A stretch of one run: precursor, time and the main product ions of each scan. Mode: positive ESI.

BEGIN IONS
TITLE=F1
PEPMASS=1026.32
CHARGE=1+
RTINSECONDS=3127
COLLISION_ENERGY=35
429.04 100
963.27 82
430.01 63
502.96 62
964.05 47
355.12 46
503.98 44
1009.99 42
326.29 28
341.18 27
END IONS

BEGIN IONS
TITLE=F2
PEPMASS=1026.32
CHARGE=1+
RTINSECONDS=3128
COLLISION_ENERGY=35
429.17 100
503.09 57
355.26 50
340.98 42
962.56 37
371.03 35
445.03 29
325.06 24
502.37 8
415.02 6
END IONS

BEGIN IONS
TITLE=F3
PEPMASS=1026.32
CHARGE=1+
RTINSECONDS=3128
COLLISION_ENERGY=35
963.30 100
1008.64 90
355.04 88
979.87 77
445.98 72
428.43 61
503.98 54
430.18 52
371.19 51
429.16 51
END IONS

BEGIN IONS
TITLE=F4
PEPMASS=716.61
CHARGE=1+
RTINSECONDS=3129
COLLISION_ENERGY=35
653.43 100
635.63 6
575.56 5
END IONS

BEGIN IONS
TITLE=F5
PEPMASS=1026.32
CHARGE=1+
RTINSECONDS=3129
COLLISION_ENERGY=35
963.47 100
429.08 61
1009.91 52
502.95 49
504.05 40
430.14 37
341.11 32
964.18 32
962.69 27
355.21 27
END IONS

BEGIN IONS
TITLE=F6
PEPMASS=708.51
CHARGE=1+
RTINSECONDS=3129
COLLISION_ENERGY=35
663.38 100
607.42 14
END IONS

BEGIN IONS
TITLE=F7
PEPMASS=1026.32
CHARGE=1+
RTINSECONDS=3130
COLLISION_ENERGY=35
429.08 100
502.92 74
355.10 49
341.18 43
444.93 32
962.62 31
370.94 29
325.13 20
518.82 13
963.54 8
END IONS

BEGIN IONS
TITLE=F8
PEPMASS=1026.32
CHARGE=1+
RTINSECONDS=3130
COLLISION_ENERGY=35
429.19 100
502.94 86
430.08 82
325.97 82
371.24 67
749.51 61
963.65 59
982.00 56
355.09 55
1009.79 50
END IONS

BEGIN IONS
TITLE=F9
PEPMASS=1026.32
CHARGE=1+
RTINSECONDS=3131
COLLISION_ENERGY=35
963.71 100
428.97 70
430.09 65
504.02 61
503.02 54
1009.58 43
356.16 42
355.12 42
325.14 37
964.54 33
END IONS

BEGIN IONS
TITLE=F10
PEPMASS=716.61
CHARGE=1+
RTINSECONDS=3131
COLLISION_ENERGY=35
653.49 100
635.65 6
575.62 4
END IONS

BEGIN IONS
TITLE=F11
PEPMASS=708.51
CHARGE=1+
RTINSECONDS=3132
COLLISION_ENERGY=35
663.38 100
607.45 14
END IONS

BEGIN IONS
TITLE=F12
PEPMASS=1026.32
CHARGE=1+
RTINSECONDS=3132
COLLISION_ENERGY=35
429.09 100
502.92 70
355.17 55
962.57 42
341.12 39
371.04 36
444.97 32
325.14 25
430.17 11
327.16 8
END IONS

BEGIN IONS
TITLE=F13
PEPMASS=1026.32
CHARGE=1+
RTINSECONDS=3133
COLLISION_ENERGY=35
963.54 100
503.83 54
502.54 49
355.05 41
428.98 40
430.00 38
496.76 33
341.99 29
969.73 28
812.72 28
END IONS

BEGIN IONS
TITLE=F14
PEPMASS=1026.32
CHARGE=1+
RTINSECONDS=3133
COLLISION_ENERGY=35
341.17 100
428.86 65
964.64 63
504.19 58
503.27 57
817.11 49
897.79 48
342.01 43
505.12 43
963.74 37
END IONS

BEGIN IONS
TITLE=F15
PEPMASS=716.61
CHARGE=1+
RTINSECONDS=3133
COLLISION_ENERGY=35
653.41 100
635.61 6
575.64 4
END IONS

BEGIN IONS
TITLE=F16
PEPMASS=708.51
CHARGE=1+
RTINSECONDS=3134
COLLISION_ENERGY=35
663.39 100
607.34 13
END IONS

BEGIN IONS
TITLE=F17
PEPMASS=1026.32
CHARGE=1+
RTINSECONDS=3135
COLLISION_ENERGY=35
429.07 100
502.92 69
355.23 64
371.18 35
962.35 31
341.11 26
445.07 24
325.25 22
963.44 13
504.10 9
END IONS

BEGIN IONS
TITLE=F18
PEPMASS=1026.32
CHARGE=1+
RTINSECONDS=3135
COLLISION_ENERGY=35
430.14 100
963.67 78
429.08 71
1008.74 67
981.37 62
920.59 49
371.10 47
355.03 47
503.01 40
749.71 40
END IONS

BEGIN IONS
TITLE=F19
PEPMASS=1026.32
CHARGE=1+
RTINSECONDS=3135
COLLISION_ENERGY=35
429.06 100
964.54 98
430.11 76
963.46 75
355.13 60
341.16 56
371.00 42
431.17 42
505.14 39
504.08 39
END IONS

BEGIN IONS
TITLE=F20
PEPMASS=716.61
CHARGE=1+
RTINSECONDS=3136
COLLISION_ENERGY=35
653.46 100
635.67 6
575.53 5
END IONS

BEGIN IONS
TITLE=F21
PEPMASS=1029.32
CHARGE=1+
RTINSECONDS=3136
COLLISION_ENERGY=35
965.59 100
430.31 91
575.49 84
983.45 75
327.14 72
505.15 67
371.02 64
964.52 58
703.34 57
503.03 56
END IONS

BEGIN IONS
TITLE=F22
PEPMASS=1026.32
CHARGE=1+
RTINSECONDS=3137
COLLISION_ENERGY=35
429.01 100
503.00 84
355.13 53
341.09 44
371.10 41
962.65 30
445.08 26
325.08 25
430.13 22
961.92 19
END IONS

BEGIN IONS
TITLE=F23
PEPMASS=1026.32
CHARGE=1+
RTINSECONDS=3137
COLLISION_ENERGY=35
963.61 100
503.20 79
429.14 55
445.20 51
355.28 34
372.11 34
430.14 29
1006.55 28
503.95 27
962.59 27
END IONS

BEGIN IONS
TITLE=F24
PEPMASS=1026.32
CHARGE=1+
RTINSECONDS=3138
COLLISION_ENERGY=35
964.61 100
429.00 71
963.50 71
430.16 69
503.10 59
355.04 50
431.16 45
341.28 44
342.15 35
503.92 34
END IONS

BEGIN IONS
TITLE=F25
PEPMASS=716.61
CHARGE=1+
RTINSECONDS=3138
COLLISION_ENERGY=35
653.42 100
635.60 6
575.59 5
END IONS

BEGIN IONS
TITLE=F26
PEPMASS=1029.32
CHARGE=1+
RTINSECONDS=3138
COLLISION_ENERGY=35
429.83 100
965.68 96
503.92 93
428.90 90
701.47 84
964.65 79
327.12 73
1011.15 73
503.16 72
915.54 65
END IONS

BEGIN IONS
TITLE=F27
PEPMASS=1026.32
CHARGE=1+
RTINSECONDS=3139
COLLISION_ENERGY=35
429.00 100
502.95 73
355.05 51
341.09 40
962.45 32
963.85 31
370.97 29
325.09 26
445.04 24
430.09 13
END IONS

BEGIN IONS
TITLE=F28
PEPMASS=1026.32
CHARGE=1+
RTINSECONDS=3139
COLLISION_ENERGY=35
503.98 100
429.07 71
502.96 68
444.99 57
341.19 56
963.14 50
325.12 45
355.23 45
963.83 41
371.99 41
END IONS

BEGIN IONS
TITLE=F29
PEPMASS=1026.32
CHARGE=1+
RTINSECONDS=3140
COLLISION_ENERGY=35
429.11 100
963.96 71
504.17 67
964.87 47
430.08 41
341.15 36
325.23 36
355.10 35
963.02 32
1009.57 32
END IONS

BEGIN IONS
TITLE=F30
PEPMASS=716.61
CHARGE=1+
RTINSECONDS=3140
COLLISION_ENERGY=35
653.45 100
635.65 5
575.59 4
END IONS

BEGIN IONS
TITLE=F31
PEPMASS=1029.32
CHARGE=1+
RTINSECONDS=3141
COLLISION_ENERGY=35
430.98 100
965.36 67
342.19 57
429.05 56
983.56 49
575.47 49
430.15 44
1011.04 44
503.86 39
371.34 37
END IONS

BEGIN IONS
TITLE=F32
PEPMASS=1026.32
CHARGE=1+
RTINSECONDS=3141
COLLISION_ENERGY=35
428.99 100
503.04 78
355.10 52
341.14 42
371.13 31
962.60 29
444.99 21
430.12 20
963.72 19
325.18 14
END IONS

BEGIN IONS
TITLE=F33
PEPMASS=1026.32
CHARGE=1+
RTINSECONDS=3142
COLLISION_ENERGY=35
963.36 100
429.15 87
355.15 81
340.93 68
445.03 65
371.13 57
430.13 57
981.81 50
356.26 49
325.04 47
END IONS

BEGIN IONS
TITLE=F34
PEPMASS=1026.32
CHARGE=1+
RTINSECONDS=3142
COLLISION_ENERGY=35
428.98 100
964.54 84
963.50 83
356.14 67
504.09 59
502.98 50
355.00 47
431.19 44
430.08 43
325.27 41
END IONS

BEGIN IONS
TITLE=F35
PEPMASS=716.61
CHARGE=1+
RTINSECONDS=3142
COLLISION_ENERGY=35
653.52 100
652.91 11
635.65 6
575.61 4
END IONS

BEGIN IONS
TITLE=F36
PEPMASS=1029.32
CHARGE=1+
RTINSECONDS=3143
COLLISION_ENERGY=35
964.49 100
429.01 68
355.25 53
430.01 40
965.79 36
575.53 35
1029.63 30
505.05 29
963.51 29
749.43 28
END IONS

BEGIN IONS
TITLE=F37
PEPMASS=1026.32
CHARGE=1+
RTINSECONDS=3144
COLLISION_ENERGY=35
429.03 100
503.06 60
355.14 40
370.99 29
341.15 27
445.09 24
963.41 18
325.11 17
962.10 16
430.18 14
END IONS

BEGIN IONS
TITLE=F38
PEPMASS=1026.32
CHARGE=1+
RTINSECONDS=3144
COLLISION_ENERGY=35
963.66 100
429.11 40
430.17 39
341.18 31
504.13 23
503.49 22
749.45 22
355.25 21
445.13 20
446.08 20
END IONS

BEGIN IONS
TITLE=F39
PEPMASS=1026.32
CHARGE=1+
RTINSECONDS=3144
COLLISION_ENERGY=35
964.69 100
429.09 70
430.01 56
502.96 56
963.93 55
341.02 44
431.08 41
504.11 39
371.02 37
343.17 36
END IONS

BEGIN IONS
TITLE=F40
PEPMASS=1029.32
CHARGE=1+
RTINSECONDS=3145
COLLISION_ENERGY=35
965.29 100
431.24 64
428.98 36
503.02 28
374.15 27
966.01 24
740.54 23
1010.96 23
326.05 23
371.11 20
END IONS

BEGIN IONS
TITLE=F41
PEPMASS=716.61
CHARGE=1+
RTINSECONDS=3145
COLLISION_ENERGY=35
653.45 100
635.57 6
575.60 3
END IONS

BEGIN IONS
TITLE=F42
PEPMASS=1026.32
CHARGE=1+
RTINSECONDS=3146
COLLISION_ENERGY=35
429.06 100
502.95 61
355.14 58
371.10 33
341.09 32
445.08 31
325.13 30
962.69 20
962.03 18
518.91 13
END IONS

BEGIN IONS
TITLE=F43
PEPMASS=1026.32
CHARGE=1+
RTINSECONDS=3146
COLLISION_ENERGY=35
963.36 100
430.11 57
355.12 52
502.99 43
429.09 42
356.16 40
1008.46 33
445.77 28
883.50 21
327.32 21
END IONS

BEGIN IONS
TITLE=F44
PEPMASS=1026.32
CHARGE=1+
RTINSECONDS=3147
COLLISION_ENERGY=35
964.26 100
429.10 100
355.19 61
430.12 58
431.17 51
356.32 37
503.96 34
504.99 34
341.16 33
324.98 29
END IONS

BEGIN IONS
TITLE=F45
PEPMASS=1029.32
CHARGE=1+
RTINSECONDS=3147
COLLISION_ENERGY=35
964.44 100
965.65 75
503.13 60
355.10 53
1010.73 50
504.08 50
741.53 49
817.15 41
431.02 40
704.38 38
END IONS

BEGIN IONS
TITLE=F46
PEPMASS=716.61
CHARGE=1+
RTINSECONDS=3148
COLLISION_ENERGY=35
653.45 100
635.73 5
575.64 4
END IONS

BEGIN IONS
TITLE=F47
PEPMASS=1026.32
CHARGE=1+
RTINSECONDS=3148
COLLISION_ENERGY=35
429.07 100
502.99 60
355.16 45
341.20 33
370.94 32
445.07 29
962.45 23
325.15 21
327.14 12
963.78 11
END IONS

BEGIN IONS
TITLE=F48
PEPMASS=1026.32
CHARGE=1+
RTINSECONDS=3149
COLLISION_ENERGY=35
428.98 100
963.49 89
430.05 54
771.53 52
503.16 51
1009.84 41
1008.86 36
355.09 34
370.92 32
341.05 31
END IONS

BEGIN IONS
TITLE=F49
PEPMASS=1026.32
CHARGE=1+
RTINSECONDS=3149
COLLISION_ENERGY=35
964.54 100
355.20 52
428.98 45
445.13 28
505.16 28
371.02 27
341.08 26
503.01 25
430.13 22
357.21 21
END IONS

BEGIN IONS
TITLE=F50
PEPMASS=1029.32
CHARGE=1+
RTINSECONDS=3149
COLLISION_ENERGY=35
965.83 100
355.22 61
429.11 60
431.11 51
505.21 43
444.94 42
430.36 39
356.65 32
964.89 29
1010.57 29
END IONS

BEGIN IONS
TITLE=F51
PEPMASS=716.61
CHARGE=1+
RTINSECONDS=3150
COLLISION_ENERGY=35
653.46 100
635.61 6
575.61 3
END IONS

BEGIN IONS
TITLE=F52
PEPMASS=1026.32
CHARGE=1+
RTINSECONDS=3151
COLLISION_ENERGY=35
429.04 100
502.90 63
355.09 40
341.01 29
963.24 23
371.02 23
445.06 21
962.10 20
325.03 17
430.16 13
END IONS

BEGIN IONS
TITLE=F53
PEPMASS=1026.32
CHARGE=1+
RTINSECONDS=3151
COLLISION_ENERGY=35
428.98 100
981.93 75
370.98 71
502.71 69
445.08 65
355.12 40
980.49 39
503.73 30
962.96 30
325.16 28
END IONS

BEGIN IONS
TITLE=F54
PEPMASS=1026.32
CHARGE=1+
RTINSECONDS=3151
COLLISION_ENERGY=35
964.55 100
429.04 78
963.51 50
355.07 43
431.03 42
503.88 41
430.08 38
341.12 37
505.03 37
325.06 28
END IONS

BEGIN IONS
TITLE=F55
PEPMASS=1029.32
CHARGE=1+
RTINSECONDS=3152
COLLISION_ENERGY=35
965.77 100
964.53 98
429.16 70
505.29 61
446.25 58
357.39 49
506.10 46
341.11 44
503.08 40
431.24 39
END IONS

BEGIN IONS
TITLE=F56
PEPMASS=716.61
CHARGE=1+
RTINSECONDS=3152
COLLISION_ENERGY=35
653.43 100
635.70 5
575.70 3
END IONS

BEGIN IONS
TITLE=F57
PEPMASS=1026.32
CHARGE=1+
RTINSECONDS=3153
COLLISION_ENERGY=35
429.02 100
502.96 71
355.15 56
341.13 41
325.17 29
445.21 28
962.55 27
371.05 22
963.44 15
430.21 10
END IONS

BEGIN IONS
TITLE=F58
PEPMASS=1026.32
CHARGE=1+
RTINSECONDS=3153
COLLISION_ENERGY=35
429.26 100
981.17 82
963.78 54
356.16 52
503.21 46
371.10 45
430.15 42
355.15 38
968.12 35
1009.79 31
END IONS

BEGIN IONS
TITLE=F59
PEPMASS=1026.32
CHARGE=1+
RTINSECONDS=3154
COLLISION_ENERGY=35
964.55 100
429.01 80
963.45 60
430.09 56
431.06 55
503.05 52
355.05 48
371.31 29
341.31 28
445.96 27
END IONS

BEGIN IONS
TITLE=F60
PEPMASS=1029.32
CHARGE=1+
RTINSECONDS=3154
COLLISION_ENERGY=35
965.63 100
429.12 77
355.18 59
503.79 45
430.26 41
356.24 35
325.14 32
741.62 32
1010.91 32
447.12 31
END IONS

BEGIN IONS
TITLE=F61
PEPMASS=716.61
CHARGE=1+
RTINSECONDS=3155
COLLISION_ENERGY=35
653.41 100
635.71 4
575.64 2
END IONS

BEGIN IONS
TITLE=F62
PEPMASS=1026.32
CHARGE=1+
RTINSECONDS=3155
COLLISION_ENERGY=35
429.13 100
503.00 75
355.17 55
341.13 43
371.00 32
962.55 27
445.04 25
325.11 24
518.81 13
327.13 11
END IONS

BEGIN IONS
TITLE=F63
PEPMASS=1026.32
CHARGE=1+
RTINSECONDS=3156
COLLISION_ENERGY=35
1009.20 100
429.10 90
341.07 65
730.98 61
354.99 58
1009.87 50
445.16 44
430.07 43
963.70 42
325.03 40
END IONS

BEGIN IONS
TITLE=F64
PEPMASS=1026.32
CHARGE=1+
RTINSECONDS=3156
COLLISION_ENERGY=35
964.65 100
429.22 65
341.05 55
963.78 51
503.21 49
355.21 37
370.97 37
430.11 35
445.94 31
445.00 31
END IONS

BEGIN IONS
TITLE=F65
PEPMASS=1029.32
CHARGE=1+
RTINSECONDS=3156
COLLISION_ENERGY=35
965.33 100
429.14 88
431.08 71
505.01 62
341.05 49
430.06 48
445.48 48
370.83 45
355.16 45
851.30 42
END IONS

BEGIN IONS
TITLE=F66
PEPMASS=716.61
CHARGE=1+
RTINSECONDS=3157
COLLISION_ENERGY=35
653.53 100
652.91 9
635.61 7
575.53 3
END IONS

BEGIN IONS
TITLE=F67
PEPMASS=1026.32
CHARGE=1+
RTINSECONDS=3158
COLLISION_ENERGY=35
429.08 100
502.96 79
355.19 51
341.06 48
962.60 37
325.20 37
370.95 28
445.03 28
963.51 21
430.18 13
END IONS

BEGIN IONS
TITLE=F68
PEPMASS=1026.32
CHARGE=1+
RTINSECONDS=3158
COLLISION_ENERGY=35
981.53 100
746.64 94
980.65 89
344.83 83
885.78 80
969.82 73
502.97 69
1009.46 68
743.31 59
983.92 57
END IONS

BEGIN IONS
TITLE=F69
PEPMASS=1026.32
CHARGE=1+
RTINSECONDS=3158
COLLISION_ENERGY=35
963.67 100
429.07 95
502.91 72
430.09 64
341.04 60
355.08 55
964.61 48
370.97 35
356.08 31
503.97 31
END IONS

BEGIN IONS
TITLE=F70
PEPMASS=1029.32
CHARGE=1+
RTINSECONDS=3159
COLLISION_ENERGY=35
341.22 100
428.98 94
429.88 82
965.78 82
447.08 55
356.99 54
503.35 54
964.96 54
817.17 52
1010.83 52
END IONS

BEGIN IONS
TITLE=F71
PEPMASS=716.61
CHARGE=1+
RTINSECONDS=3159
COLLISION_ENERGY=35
653.52 100
652.91 10
635.58 7
575.52 3
END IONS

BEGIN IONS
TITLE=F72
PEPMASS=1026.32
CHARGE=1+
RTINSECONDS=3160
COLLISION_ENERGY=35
429.03 100
503.01 75
355.14 53
962.69 37
341.11 34
445.06 29
371.05 27
325.16 23
430.09 10
327.06 9
END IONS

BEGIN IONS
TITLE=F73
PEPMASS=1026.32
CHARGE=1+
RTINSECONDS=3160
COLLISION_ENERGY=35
980.67 100
341.19 70
504.13 54
981.66 51
1008.54 50
371.27 43
962.49 39
799.91 38
415.10 34
881.40 27
END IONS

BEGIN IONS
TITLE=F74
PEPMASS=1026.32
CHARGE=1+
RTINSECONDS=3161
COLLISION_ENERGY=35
429.02 100
963.69 91
355.11 73
504.00 53
430.12 49
502.83 47
370.95 47
964.60 45
963.00 44
445.02 40
END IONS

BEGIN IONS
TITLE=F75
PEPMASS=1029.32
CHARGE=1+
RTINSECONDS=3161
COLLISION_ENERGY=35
964.94 100
965.74 90
1029.37 55
505.40 46
446.51 40
983.61 40
341.09 37
372.21 32
429.55 30
371.02 30
END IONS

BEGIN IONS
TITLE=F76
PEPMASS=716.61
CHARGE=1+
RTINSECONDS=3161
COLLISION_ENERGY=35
653.43 100
635.62 7
575.48 3
END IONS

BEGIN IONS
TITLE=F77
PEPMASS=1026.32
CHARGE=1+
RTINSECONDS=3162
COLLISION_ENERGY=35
429.03 100
502.91 77
355.11 65
962.48 41
370.95 36
341.07 34
444.94 21
325.05 15
518.98 11
979.67 10
END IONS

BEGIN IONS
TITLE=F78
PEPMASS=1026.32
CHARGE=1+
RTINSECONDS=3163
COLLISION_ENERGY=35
980.87 100
966.88 26
981.93 25
1009.73 16
827.38 14
923.00 14
963.25 13
1009.00 13
341.02 10
771.87 10
END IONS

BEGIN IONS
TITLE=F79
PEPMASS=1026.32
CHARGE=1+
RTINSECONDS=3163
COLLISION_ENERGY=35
964.46 100
428.99 93
430.02 75
372.12 74
504.09 70
963.39 70
503.12 56
356.21 53
355.22 48
431.06 45
END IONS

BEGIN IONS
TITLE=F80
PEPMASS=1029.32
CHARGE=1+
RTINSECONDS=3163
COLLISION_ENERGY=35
965.50 100
429.00 89
431.09 83
964.60 80
505.02 79
504.24 79
341.18 53
429.97 47
357.08 41
355.15 39
END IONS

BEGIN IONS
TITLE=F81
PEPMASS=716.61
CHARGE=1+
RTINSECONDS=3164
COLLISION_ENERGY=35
653.42 100
635.66 6
575.61 5
END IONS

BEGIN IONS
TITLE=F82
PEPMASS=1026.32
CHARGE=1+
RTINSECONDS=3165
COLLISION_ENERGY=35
429.00 100
355.08 64
503.05 57
341.15 40
962.25 27
371.10 22
444.93 20
325.17 19
430.09 17
502.42 14
END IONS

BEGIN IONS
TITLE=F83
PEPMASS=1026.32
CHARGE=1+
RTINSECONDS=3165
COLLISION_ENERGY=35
429.12 100
980.74 87
502.92 58
963.04 43
341.12 35
981.94 34
355.17 32
504.09 28
520.05 27
370.89 26
END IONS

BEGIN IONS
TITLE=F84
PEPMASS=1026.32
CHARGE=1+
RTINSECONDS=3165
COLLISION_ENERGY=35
428.97 100
963.36 87
430.15 67
964.62 67
355.19 61
325.11 53
444.91 52
503.98 49
981.81 47
502.93 41
END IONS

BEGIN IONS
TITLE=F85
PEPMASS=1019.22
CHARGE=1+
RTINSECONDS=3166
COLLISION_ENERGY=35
935.35 100
934.34 98
1001.13 94
740.65 92
693.54 83
986.46 81
732.39 73
788.27 70
990.47 67
972.49 66
END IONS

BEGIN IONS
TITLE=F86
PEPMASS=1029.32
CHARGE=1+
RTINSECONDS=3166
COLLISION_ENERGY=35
355.17 100
428.90 67
430.10 65
431.15 61
965.58 61
1012.52 49
505.15 48
341.20 42
964.73 40
504.02 38
END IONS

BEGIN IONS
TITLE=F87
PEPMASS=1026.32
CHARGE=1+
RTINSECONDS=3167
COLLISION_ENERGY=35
429.08 100
502.98 64
355.08 60
341.17 40
370.97 27
445.13 27
962.18 26
325.08 24
963.27 20
430.18 13
END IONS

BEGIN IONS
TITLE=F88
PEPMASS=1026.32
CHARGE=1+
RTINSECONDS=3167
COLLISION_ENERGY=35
980.69 100
981.81 37
503.03 36
963.07 32
1010.28 31
429.13 18
341.32 17
520.03 16
325.08 15
355.00 15
END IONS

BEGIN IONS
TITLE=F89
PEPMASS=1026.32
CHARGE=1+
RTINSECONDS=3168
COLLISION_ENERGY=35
963.53 100
429.05 97
964.59 82
503.86 75
502.96 73
355.17 68
430.06 67
371.23 56
981.74 39
325.11 36
END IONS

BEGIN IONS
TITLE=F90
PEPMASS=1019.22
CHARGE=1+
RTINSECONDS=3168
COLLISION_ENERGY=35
1000.56 100
973.48 86
1001.38 72
677.02 53
952.82 49
886.90 48
931.64 46
958.51 40
654.51 39
914.03 38
END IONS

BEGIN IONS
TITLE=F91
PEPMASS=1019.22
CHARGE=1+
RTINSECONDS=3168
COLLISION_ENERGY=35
1001.76 100
960.82 69
951.12 47
903.46 45
735.66 42
887.75 40
973.97 37
869.22 34
763.31 31
830.52 30
END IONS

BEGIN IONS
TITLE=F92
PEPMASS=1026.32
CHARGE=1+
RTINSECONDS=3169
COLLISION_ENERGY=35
429.10 100
502.94 77
355.10 76
341.11 41
371.16 35
979.69 28
325.12 27
445.05 26
962.87 19
961.99 18
END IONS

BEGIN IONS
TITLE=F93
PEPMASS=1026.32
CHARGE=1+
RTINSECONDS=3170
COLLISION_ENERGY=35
980.82 100
981.85 33
922.82 26
967.83 11
935.55 9
658.06 9
1009.72 9
936.20 7
703.58 6
772.59 6
END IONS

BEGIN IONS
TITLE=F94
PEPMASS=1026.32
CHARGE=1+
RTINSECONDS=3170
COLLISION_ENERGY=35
429.00 100
963.97 91
504.27 63
430.12 60
502.94 59
355.20 51
981.78 48
445.03 43
964.68 42
963.18 41
END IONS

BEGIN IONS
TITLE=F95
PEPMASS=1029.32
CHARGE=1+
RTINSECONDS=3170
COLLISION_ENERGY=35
965.17 100
965.89 60
429.19 44
505.03 41
370.88 39
372.99 36
355.06 36
356.10 35
430.87 34
430.01 31
END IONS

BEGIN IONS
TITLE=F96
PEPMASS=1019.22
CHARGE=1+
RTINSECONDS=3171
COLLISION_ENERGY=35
1000.80 100
933.22 73
937.52 58
1001.58 55
804.43 50
763.30 44
702.48 40
740.64 39
986.96 38
954.08 33
END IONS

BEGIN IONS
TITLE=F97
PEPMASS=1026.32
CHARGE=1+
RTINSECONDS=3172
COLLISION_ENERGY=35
428.98 100
502.98 72
341.12 43
371.02 43
355.17 41
962.73 29
444.99 28
325.16 20
979.73 16
961.88 8
END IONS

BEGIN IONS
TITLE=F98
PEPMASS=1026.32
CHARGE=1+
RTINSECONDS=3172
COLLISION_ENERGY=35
980.76 100
981.78 30
1008.48 7
501.64 7
921.72 6
355.35 6
687.86 5
939.46 5
1009.38 5
370.93 4
END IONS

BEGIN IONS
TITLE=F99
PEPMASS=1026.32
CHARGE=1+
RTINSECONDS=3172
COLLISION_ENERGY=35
963.94 100
429.06 77
981.78 70
355.19 41
502.97 37
430.04 36
356.17 35
341.00 32
431.06 32
371.02 28
END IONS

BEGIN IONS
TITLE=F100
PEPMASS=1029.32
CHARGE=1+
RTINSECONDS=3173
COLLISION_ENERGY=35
965.67 100
982.60 93
503.11 70
430.16 58
431.09 42
355.13 39
429.22 37
327.06 36
356.06 30
446.75 29
END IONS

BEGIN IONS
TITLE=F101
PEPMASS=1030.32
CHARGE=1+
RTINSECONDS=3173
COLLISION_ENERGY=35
966.83 100
431.09 89
503.05 36
1011.41 33
966.06 33
430.10 31
356.11 27
749.65 22
446.98 21
915.70 18
END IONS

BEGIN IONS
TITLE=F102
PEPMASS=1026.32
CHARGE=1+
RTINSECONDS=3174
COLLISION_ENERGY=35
429.10 100
502.99 91
355.09 72
341.16 39
370.94 31
962.56 30
444.95 25
325.15 25
963.32 23
979.76 20
END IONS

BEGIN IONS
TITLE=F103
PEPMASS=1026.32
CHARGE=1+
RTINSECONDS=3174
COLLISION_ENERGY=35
980.79 100
981.89 44
934.74 7
983.78 7
923.93 5
922.58 5
895.26 4
899.62 4
645.59 4
955.80 3
END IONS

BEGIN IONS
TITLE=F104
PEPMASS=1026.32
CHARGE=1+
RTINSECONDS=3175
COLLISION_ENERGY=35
981.66 100
964.31 81
429.01 71
355.01 62
503.00 53
430.08 50
965.02 49
505.08 44
431.16 40
963.20 36
END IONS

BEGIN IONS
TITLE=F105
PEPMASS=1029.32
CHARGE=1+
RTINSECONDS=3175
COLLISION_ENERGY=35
965.64 100
355.22 44
503.25 44
428.99 32
430.02 31
982.62 25
357.09 21
447.37 20
1029.63 20
444.99 17
END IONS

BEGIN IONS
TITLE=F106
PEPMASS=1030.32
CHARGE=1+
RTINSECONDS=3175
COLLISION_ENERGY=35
431.02 100
967.01 79
966.40 67
429.17 64
356.08 63
505.13 59
357.17 58
525.79 54
967.79 49
749.54 41
END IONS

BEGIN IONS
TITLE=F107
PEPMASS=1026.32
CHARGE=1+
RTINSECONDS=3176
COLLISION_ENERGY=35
429.06 100
502.97 62
355.07 46
341.16 38
371.07 37
979.63 35
444.93 32
962.64 26
325.08 24
980.85 16
END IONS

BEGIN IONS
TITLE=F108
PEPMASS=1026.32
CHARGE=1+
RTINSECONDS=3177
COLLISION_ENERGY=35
980.82 100
981.70 44
922.62 10
923.47 5
813.63 5
1004.10 4
445.36 4
625.64 3
717.74 3
1009.96 3
END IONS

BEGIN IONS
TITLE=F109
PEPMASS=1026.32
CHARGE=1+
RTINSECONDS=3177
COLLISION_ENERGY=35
981.84 100
429.04 49
430.12 37
502.96 35
980.74 31
355.18 31
356.30 28
504.19 24
963.23 21
342.27 20
END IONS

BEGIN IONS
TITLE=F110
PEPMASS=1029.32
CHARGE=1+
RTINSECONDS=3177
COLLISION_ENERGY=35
965.53 100
430.10 29
356.33 25
446.94 25
505.91 25
429.25 18
430.85 17
1028.95 15
432.12 15
511.53 15
END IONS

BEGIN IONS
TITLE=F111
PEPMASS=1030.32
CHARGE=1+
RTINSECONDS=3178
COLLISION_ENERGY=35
966.40 100
1029.94 58
505.13 56
1012.56 34
430.27 29
504.35 29
429.31 20
432.01 19
983.47 18
414.99 17
END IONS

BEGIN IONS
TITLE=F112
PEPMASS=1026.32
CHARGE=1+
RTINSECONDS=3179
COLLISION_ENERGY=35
429.08 100
355.11 66
502.95 52
370.97 46
341.19 39
444.97 33
962.56 28
979.90 26
325.02 19
963.33 18
END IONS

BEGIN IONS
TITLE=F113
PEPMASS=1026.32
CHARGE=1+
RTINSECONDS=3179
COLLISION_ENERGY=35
980.74 100
981.67 53
922.87 14
429.03 7
771.70 7
935.69 5
1010.14 5
909.31 5
342.32 5
503.15 4
END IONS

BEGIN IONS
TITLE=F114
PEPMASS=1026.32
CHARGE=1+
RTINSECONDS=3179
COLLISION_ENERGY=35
981.81 100
429.01 95
981.08 78
963.71 69
429.99 69
355.10 56
963.00 50
342.26 44
371.93 42
356.15 32
END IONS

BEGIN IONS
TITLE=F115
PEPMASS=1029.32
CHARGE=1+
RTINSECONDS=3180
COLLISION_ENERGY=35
430.28 100
429.12 95
982.75 94
965.70 87
1011.56 77
965.07 65
371.07 61
747.01 51
431.96 50
356.17 49
END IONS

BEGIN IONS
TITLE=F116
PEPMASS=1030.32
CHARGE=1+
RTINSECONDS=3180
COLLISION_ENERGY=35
966.61 100
504.88 49
431.07 38
750.56 36
969.91 34
965.65 32
843.90 26
327.20 26
773.66 23
357.27 23
END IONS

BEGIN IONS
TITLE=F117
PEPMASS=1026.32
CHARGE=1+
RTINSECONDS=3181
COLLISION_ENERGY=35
428.99 100
502.96 81
355.20 67
962.61 34
341.10 34
444.88 30
325.06 21
371.11 20
430.17 19
979.80 18
END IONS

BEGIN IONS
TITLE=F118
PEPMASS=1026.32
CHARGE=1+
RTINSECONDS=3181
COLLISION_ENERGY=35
980.68 100
981.74 48
922.75 7
935.02 6
890.15 6
665.45 5
910.72 5
964.05 4
923.53 4
806.61 4
END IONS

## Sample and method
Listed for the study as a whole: Medicago truncatula, blank sample
MS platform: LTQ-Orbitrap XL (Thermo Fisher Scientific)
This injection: organism: Medicago truncatula; cultivar: Jemalong A17; treatment: Unlabeled
Study: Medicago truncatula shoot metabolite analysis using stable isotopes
